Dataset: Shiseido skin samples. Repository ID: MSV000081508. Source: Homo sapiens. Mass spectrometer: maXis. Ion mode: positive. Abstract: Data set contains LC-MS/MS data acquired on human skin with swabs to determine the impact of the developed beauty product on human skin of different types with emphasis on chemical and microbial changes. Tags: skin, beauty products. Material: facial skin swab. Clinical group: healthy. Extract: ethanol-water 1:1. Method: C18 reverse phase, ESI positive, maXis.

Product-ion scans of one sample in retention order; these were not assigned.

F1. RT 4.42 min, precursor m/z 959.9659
(959.970,999);
(955.460,244);
(950.075,277);
(949.039,337);
(917.443,210);
(898.294,201);
(733.906,141);
(719.633,203);
(692.464,145);
(687.622,162);
(646.369,160);
(574.437,164);
(552.179,203);
(513.576,210);
(512.990,186);
(499.119,197);
(467.569,218);
(426.156,158);
(417.144,141);
(399.120,188);
(387.213,225);
(369.132,229);
(367.137,175);
(355.115,147);
(331.130,160);
(225.090,201);
(213.084,212);
(167.066,197)

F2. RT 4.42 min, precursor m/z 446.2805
(421.256,121);
(410.287,177);
(405.308,139);
(400.863,115);
(400.225,143);
(385.443,148);
(354.407,123);
(338.220,142);
(279.110,135);
(227.102,119);
(217.097,121);
(201.088,121);
(200.141,120);
(187.112,116);
(177.111,263);
(172.108,121);
(169.083,137);
(147.099,253);
(140.099,145);
(134.094,150);
(134.053,128);
(133.088,222);
(117.091,121);
(111.047,132);
(104.080,128);
(103.077,999);
(89.076,138);
(89.058,114)

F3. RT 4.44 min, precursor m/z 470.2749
(470.281,999);
(468.292,275);
(467.773,220);
(467.287,283);
(450.125,213);
(408.709,160);
(373.214,206);
(369.086,168);
(309.007,138);
(306.155,143);
(286.136,139);
(282.175,129);
(261.158,152);
(251.166,171);
(249.184,126);
(233.158,126);
(228.126,187);
(223.155,139);
(217.123,145);
(209.124,139);
(173.116,230);
(133.084,345);
(131.115,156);
(117.092,171);
(103.077,417);
(89.060,153);
(87.079,167);
(87.043,201)

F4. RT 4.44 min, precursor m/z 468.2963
(468.291,126);
(466.249,106);
(452.230,90);
(448.865,73);
(446.898,73);
(428.123,106);
(397.988,74);
(377.251,75);
(363.203,77);
(351.222,81);
(317.152,118);
(292.198,77);
(287.193,89);
(251.126,73);
(235.156,125);
(223.784,129);
(209.125,91);
(208.150,92);
(199.092,70);
(177.115,175);
(147.102,393);
(131.078,76);
(124.082,93);
(117.089,126);
(103.077,999);
(101.059,79);
(87.066,95);
(87.042,156)

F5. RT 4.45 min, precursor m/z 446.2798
(444.283,250);
(431.226,292);
(428.836,253);
(410.445,278);
(403.286,290);
(398.848,423);
(320.188,281);
(307.020,264);
(267.949,292);
(263.912,304);
(254.140,255);
(209.127,272);
(207.050,267);
(204.014,335);
(202.120,340);
(191.127,253);
(177.111,434);
(175.131,292);
(171.040,250);
(165.084,309);
(165.022,267);
(147.098,437);
(133.085,999);
(133.066,417);
(125.092,250);
(119.068,255);
(103.077,695);
(89.058,500)

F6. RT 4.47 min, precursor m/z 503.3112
(501.770,118);
(501.291,111);
(498.483,109);
(495.012,103);
(483.654,134);
(463.259,93);
(447.454,112);
(418.200,114);
(409.920,123);
(385.241,131);
(377.214,125);
(363.202,114);
(255.115,94);
(249.182,133);
(238.140,100);
(223.149,125);
(199.091,122);
(191.129,307);
(184.121,98);
(161.120,169);
(158.093,103);
(147.100,479);
(140.093,92);
(133.086,103);
(117.092,331);
(104.078,98);
(103.074,999);
(89.061,118)

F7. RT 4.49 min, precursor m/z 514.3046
(514.304,999);
(512.801,108);
(512.319,116);
(511.925,106);
(511.824,350);
(511.297,120);
(491.338,102);
(461.219,123);
(444.246,105);
(435.259,158);
(419.362,82);
(412.126,92);
(408.457,105);
(406.464,128);
(372.432,100);
(305.120,90);
(241.116,102);
(201.134,89);
(199.100,86);
(177.114,171);
(176.078,107);
(167.115,83);
(165.111,83);
(161.118,149);
(147.103,388);
(133.091,120);
(124.081,95);
(103.075,727)

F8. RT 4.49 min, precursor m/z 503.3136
(501.333,245);
(495.222,180);
(488.312,256);
(478.272,184);
(465.814,191);
(448.550,243);
(409.840,186);
(409.258,215);
(389.851,301);
(386.246,180);
(371.207,197);
(361.102,212);
(359.870,247);
(358.366,178);
(351.773,210);
(325.239,195);
(308.904,217);
(305.160,206);
(287.694,301);
(268.196,202);
(194.135,195);
(178.112,277);
(177.112,672);
(161.121,243);
(155.108,182);
(117.089,210);
(103.076,999);
(89.061,314)

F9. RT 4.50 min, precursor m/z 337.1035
(337.107,999);
(335.223,430);
(335.184,201);
(333.199,144);
(314.194,171);
(311.838,215);
(307.077,97);
(303.006,257);
(301.258,179);
(298.884,254);
(295.043,373);
(275.148,157);
(258.907,193);
(252.156,262);
(249.131,287);
(244.086,240);
(223.125,130);
(212.897,196);
(187.148,235);
(184.943,251);
(171.116,221);
(159.096,212);
(89.061,345)

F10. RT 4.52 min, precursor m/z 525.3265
(523.319,263);
(522.767,149);
(522.353,166);
(522.309,276);
(522.275,186);
(507.496,248);
(507.200,164);
(498.495,211);
(496.981,164);
(460.017,172);
(439.117,181);
(347.115,157);
(279.176,162);
(268.152,208);
(247.082,219);
(224.126,189);
(217.124,162);
(211.133,154);
(209.143,187);
(206.137,159);
(191.129,156);
(177.113,273);
(149.082,228);
(148.103,298);
(147.100,228);
(124.078,228);
(117.096,197);
(103.075,999)

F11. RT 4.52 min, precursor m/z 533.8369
(531.870,271);
(499.320,205);
(498.500,212);
(493.282,212);
(440.315,219);
(428.452,264);
(409.222,207);
(399.849,239);
(375.899,194);
(375.009,214);
(367.234,275);
(361.331,228);
(335.173,189);
(323.197,225);
(319.229,189);
(249.149,261);
(246.138,257);
(235.108,237);
(197.093,273);
(177.113,325);
(168.102,214);
(147.102,661);
(138.063,203);
(133.086,546);
(117.092,458);
(104.078,203);
(103.074,999);
(99.045,192)

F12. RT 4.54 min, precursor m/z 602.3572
(602.354,999);
(600.385,117);
(599.876,99);
(599.357,68);
(502.716,33);
(451.252,34);
(447.259,33);
(439.720,32);
(437.844,36);
(432.787,30);
(430.907,32);
(356.111,30);
(329.198,31);
(297.184,36);
(261.155,32);
(253.170,33);
(239.139,38);
(221.146,43);
(214.146,30);
(191.130,43);
(177.113,53);
(147.101,55);
(133.091,82);
(118.093,34);
(117.092,102);
(103.076,206);
(101.060,30);
(87.042,31)

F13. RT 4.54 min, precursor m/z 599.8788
(597.453,192);
(597.408,292);
(543.297,169);
(527.987,171);
(523.370,231);
(506.823,144);
(477.271,161);
(373.849,166);
(363.151,161);
(353.202,164);
(311.199,211);
(309.105,150);
(295.208,149);
(283.186,197);
(282.172,172);
(271.105,163);
(243.120,144);
(243.095,169);
(233.071,177);
(206.125,158);
(194.150,161);
(191.127,413);
(177.112,143);
(147.100,709);
(137.063,202);
(129.074,146);
(103.077,999);
(87.079,150)

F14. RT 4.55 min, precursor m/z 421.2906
(421.293,999);
(419.281,193);
(419.221,48);
(411.254,39);
(403.995,64);
(403.277,47);
(402.220,51);
(395.239,48);
(388.242,39);
(365.860,43);
(355.226,43);
(341.214,45);
(337.218,46);
(332.400,46);
(282.329,53);
(276.147,56);
(243.115,61);
(234.078,54);
(213.107,38);
(195.128,41);
(183.139,49);
(177.065,40);
(157.088,46);
(151.086,58);
(143.002,43);
(133.084,62);
(109.063,45);
(103.072,65)

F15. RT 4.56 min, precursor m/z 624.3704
(624.363,999);
(622.398,125);
(622.357,130);
(622.176,56);
(622.027,311);
(621.886,267);
(621.396,52);
(621.344,57);
(564.347,45);
(531.296,60);
(438.333,45);
(432.325,51);
(423.797,50);
(388.985,45);
(341.228,54);
(324.211,44);
(309.189,50);
(308.172,43);
(283.178,76);
(265.088,101);
(253.163,45);
(191.126,61);
(184.115,59);
(147.105,120);
(133.084,135);
(117.099,46);
(103.075,246);
(89.057,47)

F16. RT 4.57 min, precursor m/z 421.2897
(419.283,452);
(419.226,353);
(418.901,434);
(404.287,999);
(403.219,416);
(399.362,407);
(384.138,466);
(379.109,339);
(378.129,511);
(374.240,339);
(363.206,393);
(338.880,339);
(330.114,389);
(319.871,384);
(277.150,493);
(268.088,339);
(263.086,488);
(251.072,393);
(234.924,434);
(225.100,529);
(206.133,398);
(195.113,601);
(183.076,411);
(181.084,601);
(161.115,561);
(155.115,362);
(147.099,701);
(85.098,357)

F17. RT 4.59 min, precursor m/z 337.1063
(337.103,999);
(335.222,103);
(335.177,54);
(330.169,103);
(319.138,53);
(319.108,61);
(292.895,74);
(271.072,13);
(225.047,22);
(202.044,74);
(198.054,79);
(167.019,80);
(159.121,102);
(153.051,62);
(125.025,111)

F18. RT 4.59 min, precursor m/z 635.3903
(633.356,669);
(633.312,475);
(597.335,420);
(567.292,347);
(565.789,448);
(507.297,389);
(488.872,312);
(488.710,413);
(484.242,548);
(431.113,347);
(389.323,278);
(386.232,284);
(345.206,520);
(329.061,274);
(308.906,375);
(297.193,402);
(254.121,465);
(251.099,278);
(231.138,638);
(223.152,326);
(177.113,857);
(177.052,291);
(159.099,340);
(147.106,326);
(133.085,999);
(131.113,312);
(109.024,406);
(89.056,375)

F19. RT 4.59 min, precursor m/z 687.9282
(687.923,999);
(685.945,213);
(645.207,189);
(634.730,205);
(607.372,231);
(592.337,207);
(571.791,254);
(564.060,202);
(546.772,154);
(544.294,220);
(469.105,207);
(451.300,182);
(397.240,160);
(385.265,267);
(372.042,165);
(355.129,160);
(325.220,160);
(277.089,160);
(165.109,249);
(161.117,167);
(147.105,623);
(134.104,178);
(133.085,307);
(104.080,187);
(103.076,441);
(101.056,174);
(91.054,162);
(89.063,203)

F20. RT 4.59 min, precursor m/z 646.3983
(644.745,203);
(644.409,286);
(643.999,619);
(611.192,227);
(608.000,194);
(549.660,331);
(549.338,198);
(546.760,255);
(513.266,203);
(508.094,232);
(503.278,208);
(450.226,316);
(401.194,189);
(395.209,213);
(362.102,326);
(320.884,272);
(309.179,205);
(305.206,194);
(251.093,260);
(195.132,198);
(193.123,335);
(191.127,210);
(147.101,999);
(141.061,236);
(133.085,952);
(129.079,319);
(117.089,276);
(103.077,191)

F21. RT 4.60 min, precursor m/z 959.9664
(959.971,999);
(958.339,232);
(942.658,227);
(926.217,408);
(893.532,292);
(888.537,181);
(852.292,270);
(847.931,259);
(793.370,184);
(765.830,205);
(736.668,194);
(734.680,248);
(601.168,200);
(597.701,157);
(593.830,175);
(540.093,167);
(496.183,175);
(409.193,219);
(401.183,192);
(392.895,316);
(389.161,157);
(370.822,192);
(315.061,200);
(286.074,197);
(234.137,221);
(219.098,194);
(163.093,243);
(127.008,248)

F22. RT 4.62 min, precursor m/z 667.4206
(667.423,999);
(664.406,65);
(604.746,73);
(558.289,68);
(556.318,74);
(522.807,74);
(502.189,72);
(476.800,75);
(416.227,95);
(385.196,103);
(344.859,84);
(334.182,73);
(322.702,106);
(311.218,69);
(293.177,123);
(260.022,76);
(253.193,68);
(253.169,87);
(200.062,64);
(193.102,87);
(191.127,86);
(180.186,75);
(177.112,66);
(163.067,70);
(161.117,78);
(145.088,63);
(131.068,83);
(105.069,64)

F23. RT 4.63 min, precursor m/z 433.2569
(433.260,999);
(431.745,148);
(431.243,286);
(430.760,103);
(404.175,101);
(392.892,93);
(389.210,103);
(385.222,103);
(382.255,102);
(373.185,88);
(344.144,103);
(342.825,109);
(336.183,93);
(333.219,90);
(333.183,113);
(319.187,154);
(317.178,95);
(303.055,123);
(291.054,89);
(247.088,116);
(230.868,127);
(227.127,115);
(189.093,112);
(173.109,101);
(167.109,102);
(158.117,113);
(104.079,103);
(103.077,322)

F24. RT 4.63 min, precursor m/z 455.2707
(455.272,999);
(453.752,100);
(452.796,165);
(439.226,97);
(436.021,95);
(401.034,71);
(399.253,74);
(358.097,81);
(336.104,138);
(321.872,97);
(311.205,108);
(284.090,84);
(254.879,82);
(250.899,95);
(249.178,71);
(245.136,97);
(237.144,119);
(231.139,74);
(215.005,91);
(177.123,115);
(172.109,98);
(158.096,117);
(156.107,83);
(123.116,145);
(117.093,159);
(105.077,81);
(104.083,125);
(103.076,363)

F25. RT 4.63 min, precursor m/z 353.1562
(353.156,999);
(351.218,353);
(349.230,160);
(349.080,64);
(341.072,175);
(337.209,217);
(311.194,183);
(307.187,143);
(305.150,133);
(290.969,183);
(283.088,148);
(279.193,138);
(251.182,234);
(229.083,145);
(214.998,178);
(101.058,227)

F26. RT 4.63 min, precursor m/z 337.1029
(337.102,999);
(335.169,72);
(335.135,77);
(328.006,120);
(310.916,81);
(308.922,92);
(307.123,112);
(306.144,106);
(302.159,174);
(295.299,37);
(295.196,235);
(276.837,122);
(271.222,124);
(254.884,105);
(233.190,104);
(228.115,96);
(223.060,94);
(217.113,102);
(205.103,141);
(199.032,129)

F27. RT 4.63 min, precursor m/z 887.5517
(887.556,999);
(885.600,54);
(883.585,71);
(860.915,42);
(825.516,40);
(815.838,41);
(806.579,48);
(800.479,65);
(786.353,49);
(785.432,50);
(752.169,39);
(744.977,74);
(734.396,43);
(733.244,46);
(670.214,46);
(651.629,51);
(612.705,41);
(607.736,43);
(526.152,50);
(437.091,40);
(409.174,39);
(315.230,61);
(215.073,57);
(209.116,55);
(192.073,44);
(178.122,46);
(105.067,40);
(103.075,70)

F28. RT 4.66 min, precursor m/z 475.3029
(456.300,226);
(446.845,318);
(433.234,255);
(412.824,216);
(407.195,245);
(364.180,234);
(341.220,237);
(317.172,271);
(307.214,213);
(304.182,234);
(255.032,229);
(249.177,213);
(246.144,260);
(235.154,421);
(233.930,218);
(210.014,271);
(203.061,321);
(199.093,213);
(191.130,397);
(175.075,213);
(147.099,326);
(133.086,292);
(131.070,255);
(127.078,210);
(126.064,363);
(117.090,999);
(103.076,962);
(89.062,315)

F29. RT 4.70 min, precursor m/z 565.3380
(565.336,999);
(563.368,225);
(562.865,250);
(562.344,80);
(551.324,42);
(518.366,42);
(389.891,43);
(379.203,61);
(304.270,41);
(271.146,56);
(269.002,39);
(267.182,83);
(249.176,39);
(235.155,58);
(227.142,43);
(225.041,43);
(219.138,63);
(202.125,44);
(191.124,53);
(177.120,45);
(173.100,91);
(159.032,43);
(147.101,131);
(133.086,122);
(131.104,62);
(117.089,81);
(103.077,57);
(89.058,56)

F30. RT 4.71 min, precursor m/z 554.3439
(551.323,170);
(536.998,201);
(499.314,190);
(473.299,145);
(464.879,217);
(456.281,142);
(433.258,140);
(419.728,146);
(381.244,180);
(375.790,195);
(296.168,142);
(287.147,134);
(280.190,151);
(262.895,166);
(221.134,217);
(207.098,139);
(205.086,149);
(195.110,181);
(180.102,131);
(177.109,245);
(174.114,161);
(162.102,137);
(161.116,245);
(147.100,320);
(133.085,395);
(117.091,523);
(103.076,999);
(89.058,170)
